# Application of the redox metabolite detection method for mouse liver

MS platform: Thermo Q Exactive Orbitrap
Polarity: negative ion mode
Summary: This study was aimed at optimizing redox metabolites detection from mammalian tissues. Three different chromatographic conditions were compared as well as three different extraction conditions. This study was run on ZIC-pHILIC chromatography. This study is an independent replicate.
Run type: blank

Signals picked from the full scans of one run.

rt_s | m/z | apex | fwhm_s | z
509 | 113.036 | 1.9e4 | 6 | -
509 | 94.984 | 1.8e4 | 8 | -
509 | 315.058 | 1.7e4 | 11 | -
509 | 225.150 | 1.3e4 | 9 | -
509 | 181.087 | 1.2e4 | 8 | -
509 | 438.866 | 1.2e4 | 9 | -
510 | 221.155 | 1.9e4 | 11 | -
510 | 201.077 | 1.7e4 | 6 | -
510 | 183.968 | 1.6e4 | 9 | -
510 | 321.896 | 1.5e4 | 9 | -
510 | 151.051 | 1.4e4 | 15 | -
510 | 172.917 | 1.3e4 | 6 | -
510 | 247.170 | 1.2e4 | 8 | -
512 | 119.050 | 1.8e4 | 12 | -
512 | 450.818 | 1.8e4 | 5 | -
512 | 102.064 | 1.5e4 | 8 | -
512 | 116.072 | 1.5e4 | 14 | -
512 | 236.105 | 1.4e4 | 9 | -
512 | 292.192 | 1.3e4 | 42 | -
512 | 240.059 | 1.2e4 | 14 | -
512 | 164.036 | 1.1e4 | 8 | -
512 | 328.889 | 1.1e4 | 10 | -
513 | 162.093 | 2.2e4 | 107 | -
513 | 163.077 | 1.6e4 | 33 | -
513 | 182.956 | 1.4e4 | 18 | -
513 | 172.970 | 1.4e4 | 9 | -
513 | 164.955 | 1.3e4 | 6 | -
513 | 125.900 | 1.2e4 | 11 | -
513 | 362.866 | 1.2e4 | 12 | -
514 | 251.165 | 1.2e4 | 13 | -
515 | 153.056 | 1.8e4 | 11 | -
515 | 227.129 | 1.7e4 | 8 | -
515 | 140.035 | 1.5e4 | 14 | -
515 | 162.020 | 1.5e4 | 6 | -
515 | 418.867 | 1.3e4 | 15 | -
515 | 500.815 | 1.2e4 | 9 | -
516 | 123.056 | 2.3e4 | 14 | -
516 | 239.202 | 2.0e4 | 20 | -
516 | 233.924 | 1.6e4 | 24 | -
516 | 136.974 | 1.6e4 | 15 | -
516 | 168.031 | 1.3e4 | 9 | -
516 | 113.097 | 1.2e4 | 9 | -
516 | 191.129 | 1.2e4 | 9 | -
518 | 125.097 | 2.2e4 | 75 | -
518 | 197.958 | 2.1e4 | 33 | -
518 | 167.058 | 1.8e4 | 17 | -
518 | 143.035 | 1.8e4 | 21 | -
518 | 186.115 | 1.4e4 | 11 | -
518 | 86.025 | 1.3e4 | 20 | -
518 | 190.919 | 1.2e4 | 14 | -
519 | 71.014 | 2.3e4 | 66 | -
519 | 197.155 | 1.6e4 | 14 | -
519 | 442.835 | 1.3e4 | 5 | -
519 | 94.038 | 1.3e4 | 9 | -
521 | 255.901 | 2.1e4 | 7 | -
521 | 188.955 | 2.0e4 | 17 | -
521 | 166.015 | 1.9e4 | 8 | -
521 | 105.989 | 1.8e4 | 12 | -
521 | 370.869 | 1.5e4 | 5 | -
521 | 291.895 | 1.5e4 | 5 | -
521 | 372.067 | 1.4e4 | 9 | -
521 | 456.835 | 1.2e4 | 18 | -
522 | 253.145 | 1.7e4 | 9 | -
522 | 108.046 | 1.6e4 | 12 | -
522 | 290.029 | 1.4e4 | 12 | -
522 | 201.077 | 1.3e4 | 8 | -
522 | 367.359 | 1.2e4 | 6 | -
522 | 250.152 | 1.1e4 | 18 | -
524 | 130.096 | 1.8e4 | 12 | -
524 | 500.815 | 1.6e4 | 5 | -
524 | 254.919 | 1.6e4 | 10 | -
524 | 359.892 | 1.4e4 | 13 | -
525 | 170.082 | 1.7e4 | 6 | -
525 | 244.985 | 1.7e4 | 12 | -
525 | 141.020 | 1.5e4 | 8 | -
525 | 172.917 | 1.3e4 | 6 | -
525 | 134.961 | 1.3e4 | 6 | -
527 | 368.871 | 1.9e4 | 15 | -
527 | 236.174 | 1.5e4 | 9 | -
527 | 125.900 | 1.4e4 | 9 | -
527 | 121.066 | 1.3e4 | 6 | -
527 | 247.931 | 1.3e4 | 12 | -
527 | 235.134 | 1.3e4 | 13 | -
527 | 150.938 | 1.3e4 | 6 | -
527 | 311.296 | 1.1e4 | 11 | -
528 | 145.087 | 2.1e4 | 38 | -
528 | 154.015 | 2.0e4 | 87 | -
528 | 267.144 | 1.1e4 | 5 | -
530 | 192.103 | 2.2e4 | 21 | -
530 | 165.997 | 2.0e4 | 39 | -
530 | 219.940 | 1.6e4 | 15 | -
530 | 464.991 | 1.5e4 | 5 | -
530 | 166.051 | 1.4e4 | 26 | -
530 | 313.079 | 1.3e4 | 27 | -
530 | 182.956 | 1.2e4 | 11 | -
530 | 229.145 | 1.1e4 | 6 | -
531 | 159.103 | 2.1e4 | 62 | -
531 | 438.866 | 1.6e4 | 5 | -
531 | 108.045 | 1.6e4 | 6 | -
531 | 278.882 | 1.5e4 | 12 | -
531 | 358.881 | 1.5e4 | 5 | -
531 | 225.150 | 1.2e4 | 5 | -
533 | 114.020 | 2.3e4 | 57 | -
533 | 109.041 | 2.2e4 | 42 | -
533 | 173.118 | 1.9e4 | 36 | -
533 | 125.024 | 1.8e4 | 29 | -
533 | 163.040 | 1.8e4 | 15 | -
533 | 140.035 | 1.6e4 | 17 | -
533 | 308.883 | 1.5e4 | 12 | -
533 | 431.031 | 1.5e4 | 6 | -
533 | 142.051 | 1.5e4 | 12 | -
533 | 236.125 | 1.4e4 | 8 | -
534 | 183.139 | 1.7e4 | 29 | -
534 | 490.875 | 1.3e4 | 5 | -
534 | 252.073 | 1.1e4 | 3 | -
536 | 139.077 | 2.2e4 | 132 | -
536 | 183.968 | 1.8e4 | 20 | -
536 | 149.061 | 1.7e4 | 14 | -
536 | 86.025 | 1.7e4 | 15 | -
536 | 94.977 | 1.6e4 | 8 | -
536 | 259.921 | 1.6e4 | 5 | -
536 | 450.818 | 1.4e4 | 11 | -
536 | 130.051 | 1.4e4 | 6 | -
536 | 141.019 | 1.3e4 | 9 | -
536 | 119.050 | 1.3e4 | 9 | -
536 | 254.907 | 1.2e4 | 9 | -
536 | 381.232 | 1.2e4 | 6 | -
536 | 348.883 | 1.1e4 | 23 | -
537 | 291.895 | 1.8e4 | 8 | -
537 | 172.970 | 1.7e4 | 17 | -
537 | 145.087 | 1.6e4 | 18 | -
537 | 240.059 | 1.4e4 | 12 | -
537 | 183.066 | 1.2e4 | 6 | -
537 | 321.211 | 1.1e4 | 6 | -
539 | 172.917 | 1.6e4 | 6 | -
539 | 173.046 | 1.5e4 | 20 | -
539 | 238.128 | 1.4e4 | 9 | -
539 | 428.826 | 1.2e4 | 7 | -
540 | 197.155 | 2.2e4 | 17 | -
540 | 225.150 | 1.9e4 | 5 | -
540 | 213.150 | 1.7e4 | 6 | -
540 | 113.036 | 1.6e4 | 8 | -
540 | 166.044 | 1.6e4 | 9 | -
540 | 166.015 | 1.5e4 | 8 | -
540 | 102.064 | 1.3e4 | 6 | -
540 | 83.014 | 1.2e4 | 15 | -
540 | 341.196 | 1.2e4 | 5 | -
542 | 376.862 | 1.8e4 | 17 | -
542 | 255.901 | 1.8e4 | 6 | -
542 | 156.952 | 1.6e4 | 26 | -
542 | 126.093 | 1.5e4 | 6 | -
542 | 116.072 | 1.5e4 | 11 | -
543 | 143.035 | 2.3e4 | 38 | -
543 | 196.936 | 2.3e4 | 27 | -
543 | 80.012 | 1.8e4 | 30 | -
543 | 397.227 | 1.2e4 | 9 | -
543 | 224.028 | 1.2e4 | 7 | -
545 | 112.999 | 2.1e4 | 14 | -
545 | 158.976 | 2.0e4 | 45 | -
545 | 212.075 | 1.8e4 | 30 | -
545 | 137.941 | 1.7e4 | 8 | -
545 | 380.863 | 1.5e4 | 18 | -
545 | 429.034 | 1.2e4 | 7 | -
546 | 201.113 | 2.2e4 | 60 | -
546 | 116.035 | 1.8e4 | 36 | -
546 | 297.917 | 1.8e4 | 27 | -
546 | 234.150 | 1.4e4 | 5 | -
546 | 229.935 | 1.1e4 | 5 | -
548 | 207.012 | 2.0e4 | 21 | -
548 | 130.096 | 1.8e4 | 11 | -
548 | 291.895 | 1.8e4 | 5 | -
548 | 321.895 | 1.6e4 | 5 | -
548 | 260.918 | 1.3e4 | 6 | -
548 | 394.864 | 1.3e4 | 8 | -
548 | 167.108 | 1.2e4 | 8 | -
548 | 414.846 | 1.1e4 | 9 | -
549 | 233.191 | 2.1e4 | 12 | -
549 | 201.077 | 1.8e4 | 17 | -
549 | 183.139 | 1.6e4 | 6 | -
549 | 139.015 | 1.5e4 | 11 | -
549 | 322.872 | 1.4e4 | 18 | -
549 | 344.877 | 1.3e4 | 9 | -
549 | 500.816 | 1.3e4 | 12 | -
549 | 149.995 | 1.2e4 | 11 | -
551 | 140.035 | 1.6e4 | 24 | -
551 | 164.036 | 1.3e4 | 6 | -
551 | 412.849 | 1.2e4 | 13 | -
551 | 102.064 | 1.2e4 | 6 | -
551 | 290.029 | 1.1e4 | 5 | -
552 | 235.904 | 2.4e4 | 8 | -
552 | 197.958 | 2.0e4 | 14 | -
552 | 248.928 | 1.7e4 | 9 | -
552 | 225.150 | 1.6e4 | 8 | -
552 | 168.050 | 1.6e4 | 6 | -
552 | 108.022 | 1.5e4 | 24 | -
552 | 431.031 | 1.5e4 | 6 | -
552 | 108.046 | 1.5e4 | 20 | -
552 | 197.082 | 1.4e4 | 8 | -
552 | 178.934 | 1.3e4 | 12 | -
554 | 300.904 | 1.1e4 | 8 | -
